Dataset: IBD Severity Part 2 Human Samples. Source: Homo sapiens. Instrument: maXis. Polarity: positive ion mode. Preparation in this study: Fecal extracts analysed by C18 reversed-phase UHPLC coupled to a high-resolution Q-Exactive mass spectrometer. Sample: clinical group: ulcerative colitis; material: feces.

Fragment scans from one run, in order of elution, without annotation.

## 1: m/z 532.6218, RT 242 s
**FAINT [up to 15%]** 89.057; 429.229; 447.239; 465.254; 483.263; 511.258; 516.233
**MODERATE [15 to 50%]** 530.615; 530.947
**INTENSE [over 50%]** 532.615

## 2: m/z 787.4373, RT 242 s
**FAINT [up to 15%]** 133.087; 177.109; 349.180; 487.259; 622.030; 673.800; 677.234; 784.421; 784.917
**INTENSE [over 50%]** 787.429

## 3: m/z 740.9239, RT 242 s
**FAINT [up to 15%]** 156.075; 305.153; 375.205; 572.801
**MODERATE [15 to 50%]** 89.056; 177.111; 243.123; 327.200; 437.238
**INTENSE [over 50%]** 133.085

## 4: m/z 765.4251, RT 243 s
**FAINT [up to 15%]** 89.060; 133.085; 177.113; 219.121; 331.180; 644.012; 762.903; 763.402
**MODERATE [15 to 50%]** 762.412
**INTENSE [over 50%]** 765.416

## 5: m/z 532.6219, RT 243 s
**FAINT [up to 15%]** 89.060; 133.087; 156.077; 393.208; 481.257; 512.353
**MODERATE [15 to 50%]** 530.360; 530.610; 530.952
**INTENSE [over 50%]** 532.617

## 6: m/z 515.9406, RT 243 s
**FAINT [up to 15%]** 349.188; 393.207; 468.503; 482.254; 484.750; 496.203
**MODERATE [15 to 50%]** 133.088; 437.230; 481.261
**INTENSE [over 50%]** 515.934

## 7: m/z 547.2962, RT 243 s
**FAINT [up to 15%]** 133.082; 231.085; 305.157; 349.187; 481.260; 482.262; 528.913; 545.608
**MODERATE [15 to 50%]** 545.286
**INTENSE [over 50%]** 547.290

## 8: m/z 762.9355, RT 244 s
**MODERATE [15 to 50%]** 89.060; 140.073; 221.138; 375.207; 419.219; 644.015; 754.424; 760.382
**INTENSE [over 50%]** 133.085; 177.115

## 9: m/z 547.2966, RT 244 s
**MODERATE [15 to 50%]** 89.060; 133.087; 261.125; 305.155; 393.206; 437.237; 481.260; 525.283; 545.617
**INTENSE [over 50%]** 545.283

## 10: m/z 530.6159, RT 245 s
**MODERATE [15 to 50%]** 156.072; 217.106; 419.226; 498.161
**INTENSE [over 50%]** 124.078; 133.086; 347.132; 437.230; 478.513; 481.258

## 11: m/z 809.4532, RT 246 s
**FAINT [up to 15%]** 226.953; 489.674; 525.286; 807.454
**MODERATE [15 to 50%]** 89.059; 133.084; 806.941
**INTENSE [over 50%]** 809.442

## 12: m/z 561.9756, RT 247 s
**MODERATE [15 to 50%]** 133.085; 231.779; 305.159; 393.213; 415.251; 419.462; 478.222; 481.250
**INTENSE [over 50%]** 559.957; 560.294

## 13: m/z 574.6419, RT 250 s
**MODERATE [15 to 50%]** 144.076; 177.109; 244.135; 283.173; 481.255; 525.292; 567.149; 572.023
**INTENSE [over 50%]** 133.084; 574.635

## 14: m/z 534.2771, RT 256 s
**MODERATE [15 to 50%]** 411.220; 430.235; 448.247; 466.256; 484.265; 511.258
**INTENSE [over 50%]** 429.231; 447.241; 465.253; 483.262

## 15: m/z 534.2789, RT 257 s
**MODERATE [15 to 50%]** 411.221; 430.235; 448.245; 466.256; 484.266; 511.256
**INTENSE [over 50%]** 429.230; 447.242; 465.253; 483.262

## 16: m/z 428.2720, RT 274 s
**FAINT [up to 15%]** 159.116; 167.106; 213.164; 319.243; 337.253; 357.269; 373.276
**MODERATE [15 to 50%]** 356.267; 411.223
**INTENSE [over 50%]** 355.263

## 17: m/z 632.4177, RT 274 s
**FAINT [up to 15%]** 357.267; 374.277; 419.260; 428.266; 465.257; 623.903; 632.412
**MODERATE [15 to 50%]** 356.265; 373.274
**INTENSE [over 50%]** 355.263

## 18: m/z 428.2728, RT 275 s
**FAINT [up to 15%]** 159.118; 201.161; 213.164; 337.248; 357.260; 373.273; 411.217; 428.272
**MODERATE [15 to 50%]** 356.268
**INTENSE [over 50%]** 355.263

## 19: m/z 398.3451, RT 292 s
**FAINT [up to 15%]** 98.094
**INTENSE [over 50%]** 398.342

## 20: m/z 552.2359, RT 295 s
**MODERATE [15 to 50%]** 395.227; 414.242; 449.261; 494.193; 512.207
**INTENSE [over 50%]** 413.237; 431.246; 493.191; 511.202; 529.213

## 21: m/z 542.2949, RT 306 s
**FAINT [up to 15%]** 163.116; 299.138; 339.176; 355.265; 380.202; 381.182; 382.186; 483.217; 484.218
**INTENSE [over 50%]** 162.112

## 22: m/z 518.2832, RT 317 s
**FAINT [up to 15%]** 148.059; 467.270; 485.275
**MODERATE [15 to 50%]** 395.224; 414.239; 432.251; 450.260
**INTENSE [over 50%]** 413.236; 431.248; 449.260

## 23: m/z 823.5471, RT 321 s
**FAINT [up to 15%]** 413.239; 450.257; 485.279
**MODERATE [15 to 50%]** 357.275; 431.246; 449.258; 468.270; 805.526
**INTENSE [over 50%]** 467.268; 823.538

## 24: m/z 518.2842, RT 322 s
**FAINT [up to 15%]** 396.230; 414.242
**MODERATE [15 to 50%]** 395.227; 432.248; 450.259; 468.271
**INTENSE [over 50%]** 413.235; 431.247; 449.257; 467.267

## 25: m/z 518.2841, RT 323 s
**FAINT [up to 15%]** 433.254
**MODERATE [15 to 50%]** 395.227; 414.243; 432.249; 450.257; 468.272
**INTENSE [over 50%]** 413.236; 431.247; 449.257; 467.267

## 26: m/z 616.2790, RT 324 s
**FAINT [up to 15%]** 414.240
**MODERATE [15 to 50%]** 136.921; 195.958; 396.232; 431.247; 494.200; 511.204
**INTENSE [over 50%]** 395.226; 413.236; 493.192

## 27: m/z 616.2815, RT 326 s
**MODERATE [15 to 50%]** 136.922; 154.933; 195.957; 414.239; 431.243; 511.204; 540.003
**INTENSE [over 50%]** 395.226; 413.238; 493.197

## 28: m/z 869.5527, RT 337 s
**FAINT [up to 15%]** 413.228; 437.267; 473.237; 475.238; 495.260; 805.525; 825.549; 826.542
**INTENSE [over 50%]** 823.538; 824.546

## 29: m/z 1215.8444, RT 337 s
**FAINT [up to 15%]** 437.260; 823.458; 825.552; 827.568; 1215.835
**INTENSE [over 50%]** 823.537; 824.547

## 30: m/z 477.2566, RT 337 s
**FAINT [up to 15%]** 415.280; 467.267
**MODERATE [15 to 50%]** 396.238; 414.238; 432.250; 438.271
**INTENSE [over 50%]** 395.226; 413.237; 431.248; 449.257

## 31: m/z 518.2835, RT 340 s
**MODERATE [15 to 50%]** 395.226; 413.235; 432.254; 447.243; 450.260; 495.260
**INTENSE [over 50%]** 431.248; 449.259; 465.248; 467.268

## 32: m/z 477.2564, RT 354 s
**FAINT [up to 15%]** 395.228; 414.240; 451.267; 468.266
**MODERATE [15 to 50%]** 413.237; 432.250; 450.261; 467.270
**INTENSE [over 50%]** 431.246; 449.257

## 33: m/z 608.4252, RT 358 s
**FAINT [up to 15%]** 339.269; 403.270; 412.273; 412.775; 431.248; 449.256; 467.269; 608.419
**MODERATE [15 to 50%]** 358.282
**INTENSE [over 50%]** 357.279

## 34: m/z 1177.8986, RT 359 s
**FAINT [up to 15%]** 376.293; 393.301; 767.583; 768.588
**MODERATE [15 to 50%]** 358.283; 375.290; 787.601
**INTENSE [over 50%]** 357.279; 785.593; 786.597

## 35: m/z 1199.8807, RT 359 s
**FAINT [up to 15%]** 417.289; 433.293; 434.297; 608.419; 608.923; 809.582
**MODERATE [15 to 50%]** 416.286
**INTENSE [over 50%]** 415.283; 807.576; 808.579

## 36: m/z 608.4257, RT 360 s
**FAINT [up to 15%]** 339.269; 403.266; 412.274; 421.278; 431.243; 449.259; 467.268; 608.419
**MODERATE [15 to 50%]** 358.283
**INTENSE [over 50%]** 357.279

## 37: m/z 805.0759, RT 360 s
**FAINT [up to 15%]** 357.277; 413.267; 434.298; 609.423; 609.925
**MODERATE [15 to 50%]** 416.286; 433.293; 608.420; 608.922
**INTENSE [over 50%]** 415.282

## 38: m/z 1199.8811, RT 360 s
**FAINT [up to 15%]** 413.265; 417.289; 433.292; 434.298; 608.918
**MODERATE [15 to 50%]** 416.285; 808.579; 809.580
**INTENSE [over 50%]** 415.282; 807.573

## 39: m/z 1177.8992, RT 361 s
**FAINT [up to 15%]** 376.293; 393.300; 767.588; 768.590; 787.600
**MODERATE [15 to 50%]** 358.282; 375.289; 786.597
**INTENSE [over 50%]** 357.279; 785.593

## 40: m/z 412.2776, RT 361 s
**FAINT [up to 15%]** 149.131; 155.106; 163.149; 175.149; 215.182; 221.155; 321.256; 359.283
**MODERATE [15 to 50%]** 358.283
**INTENSE [over 50%]** 357.278

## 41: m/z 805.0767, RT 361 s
**FAINT [up to 15%]** 357.280; 413.266; 417.290; 434.298; 608.921; 609.421
**MODERATE [15 to 50%]** 416.286; 433.292; 608.419
**INTENSE [over 50%]** 415.282

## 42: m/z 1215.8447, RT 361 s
**FAINT [up to 15%]** 357.276; 821.528; 822.526; 825.543; 826.557; 827.538; 829.558; 1215.829
**INTENSE [over 50%]** 823.541; 824.547

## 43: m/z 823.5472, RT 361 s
**FAINT [up to 15%]** 357.282; 431.250; 573.244; 627.391; 627.451; 627.897; 628.891; 821.520
**INTENSE [over 50%]** 823.539

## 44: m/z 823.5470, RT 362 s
**FAINT [up to 15%]** 357.279; 437.268; 449.257; 450.271; 627.395; 627.901; 628.902; 821.531
**MODERATE [15 to 50%]** 467.269
**INTENSE [over 50%]** 823.540

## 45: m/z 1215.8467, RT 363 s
**FAINT [up to 15%]** 357.273; 821.522; 825.537; 829.553
**MODERATE [15 to 50%]** 824.541
**INTENSE [over 50%]** 823.539

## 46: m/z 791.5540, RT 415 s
**FAINT [up to 15%]** 359.292; 360.296; 416.260; 434.269; 453.278
**MODERATE [15 to 50%]** 415.252; 433.265; 452.275
**INTENSE [over 50%]** 451.274; 791.551

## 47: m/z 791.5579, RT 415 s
**FAINT [up to 15%]** 359.294; 416.257; 434.266; 435.265; 453.281
**MODERATE [15 to 50%]** 415.252; 433.262; 452.277
**INTENSE [over 50%]** 451.274; 791.551

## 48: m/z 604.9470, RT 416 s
**FAINT [up to 15%]** 195.139; 249.185; 341.284; 397.243; 451.273
**MODERATE [15 to 50%]** 357.280; 360.295; 415.250; 433.264
**INTENSE [over 50%]** 359.295

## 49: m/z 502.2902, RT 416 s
**FAINT [up to 15%]** 398.245; 434.268; 435.266; 469.286
**MODERATE [15 to 50%]** 397.242; 415.252; 416.258; 452.277
**INTENSE [over 50%]** 433.263; 451.273

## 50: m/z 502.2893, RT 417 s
**FAINT [up to 15%]** 398.243; 435.265; 453.276
**MODERATE [15 to 50%]** 397.241; 416.257; 434.264; 452.276
**INTENSE [over 50%]** 415.253; 433.263; 451.272

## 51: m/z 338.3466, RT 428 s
**FAINT [up to 15%]** 127.005; 135.117; 157.016; 165.005; 187.061; 254.135; 294.109; 322.213
**MODERATE [15 to 50%]** 128.985
**INTENSE [over 50%]** 321.212

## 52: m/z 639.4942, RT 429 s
**FAINT [up to 15%]** 340.224; 359.244; 376.244; 377.244; 639.488
**MODERATE [15 to 50%]** 321.209; 358.236; 375.241
**INTENSE [over 50%]** 339.220; 357.231

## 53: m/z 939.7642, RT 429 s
**FAINT [up to 15%]** 345.238; 357.230; 641.492; 643.481
**MODERATE [15 to 50%]** 640.492
**INTENSE [over 50%]** 639.487

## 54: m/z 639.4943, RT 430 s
**FAINT [up to 15%]** 321.210; 322.213; 359.233; 376.246
**MODERATE [15 to 50%]** 340.226; 358.234; 639.487
**INTENSE [over 50%]** 339.221; 357.230; 375.243

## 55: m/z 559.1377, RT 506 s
**FAINT [up to 15%]** 184.884; 225.055; 226.043; 301.064; 301.207
**INTENSE [over 50%]** 559.130

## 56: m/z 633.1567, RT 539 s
**FAINT [up to 15%]** 223.065; 242.849; 284.817; 301.061; 356.069; 357.067; 358.077; 373.094
**INTENSE [over 50%]** 633.151

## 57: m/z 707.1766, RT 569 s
**FAINT [up to 15%]** 73.046; 184.891; 223.061; 355.068; 356.071; 357.067; 360.024; 373.095; 431.081
**INTENSE [over 50%]** 707.170

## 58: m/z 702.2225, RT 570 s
**MODERATE [15 to 50%]** 223.065; 299.061; 341.020; 356.068; 357.071; 359.025; 429.093; 430.091
**INTENSE [over 50%]** 355.071; 371.101

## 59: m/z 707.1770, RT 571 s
**FAINT [up to 15%]** 73.046; 223.063; 300.064; 355.072; 356.072; 357.064; 358.068; 361.030; 373.097
**INTENSE [over 50%]** 707.170

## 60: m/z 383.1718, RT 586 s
**FAINT [up to 15%]** 83.014; 123.040; 177.089; 184.890; 221.112; 237.109; 266.144; 342.367
**MODERATE [15 to 50%]** 341.362
**INTENSE [over 50%]** 340.356

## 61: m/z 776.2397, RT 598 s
**MODERATE [15 to 50%]** 223.061; 281.051; 299.061; 356.069; 357.065; 359.024; 429.089; 445.121
**INTENSE [over 50%]** 355.068; 371.101

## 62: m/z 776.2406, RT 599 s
**MODERATE [15 to 50%]** 223.063; 299.067; 341.017; 356.069; 359.028; 372.099; 429.091; 445.116
**INTENSE [over 50%]** 355.068; 371.102

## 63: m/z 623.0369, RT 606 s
**FAINT [up to 15%]** 393.968; 413.976; 455.989; 541.010
**MODERATE [15 to 50%]** 415.973; 475.992; 477.987; 558.016
**INTENSE [over 50%]** 540.005; 623.029

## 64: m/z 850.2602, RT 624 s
**MODERATE [15 to 50%]** 223.064; 299.063; 356.071; 357.065; 359.028; 372.105; 429.088; 445.120
**INTENSE [over 50%]** 355.070; 371.101

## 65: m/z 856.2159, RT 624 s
**FAINT [up to 15%]** 301.062; 430.090
**MODERATE [15 to 50%]** 355.070; 356.070; 357.067; 371.100; 372.103; 373.100; 431.088
**INTENSE [over 50%]** 856.210

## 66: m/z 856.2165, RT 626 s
**FAINT [up to 15%]** 299.067; 359.026
**MODERATE [15 to 50%]** 355.070; 356.071; 357.068; 371.105; 372.101; 373.098; 431.088
**INTENSE [over 50%]** 856.206

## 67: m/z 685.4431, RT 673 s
**INTENSE [over 50%]** 685.436

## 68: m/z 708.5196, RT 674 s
**FAINT [up to 15%]** 497.281; 665.458
**MODERATE [15 to 50%]** 496.271; 552.331; 608.395; 664.463
**INTENSE [over 50%]** 495.270; 551.323; 607.388; 663.454

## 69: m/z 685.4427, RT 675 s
**INTENSE [over 50%]** 685.436

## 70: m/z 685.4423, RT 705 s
**FAINT [up to 15%]** 191.028; 216.924; 226.949; 413.270; 431.084
**INTENSE [over 50%]** 685.437

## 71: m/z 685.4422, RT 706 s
**FAINT [up to 15%]** 134.998; 158.968; 209.075; 216.925; 226.949; 295.162; 323.143; 437.207; 683.639
**INTENSE [over 50%]** 685.436

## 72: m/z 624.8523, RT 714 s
**FAINT [up to 15%]** 107.971; 181.082; 200.958; 216.922; 226.950; 352.896; 433.013; 559.131
**MODERATE [15 to 50%]** 623.032
**INTENSE [over 50%]** 622.027

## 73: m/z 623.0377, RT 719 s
**FAINT [up to 15%]** 217.947
**MODERATE [15 to 50%]** 90.978; 216.923; 226.951; 274.931; 558.020
**INTENSE [over 50%]** 158.962; 477.989; 540.009; 623.036

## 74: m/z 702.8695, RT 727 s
**FAINT [up to 15%]** 90.976; 158.963; 227.953; 294.864; 294.939; 362.854; 430.906
**MODERATE [15 to 50%]** 362.925
**INTENSE [over 50%]** 226.951

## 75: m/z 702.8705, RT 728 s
**FAINT [up to 15%]** 90.976; 158.963; 227.954; 294.938; 430.913
**MODERATE [15 to 50%]** 362.925
**INTENSE [over 50%]** 226.951
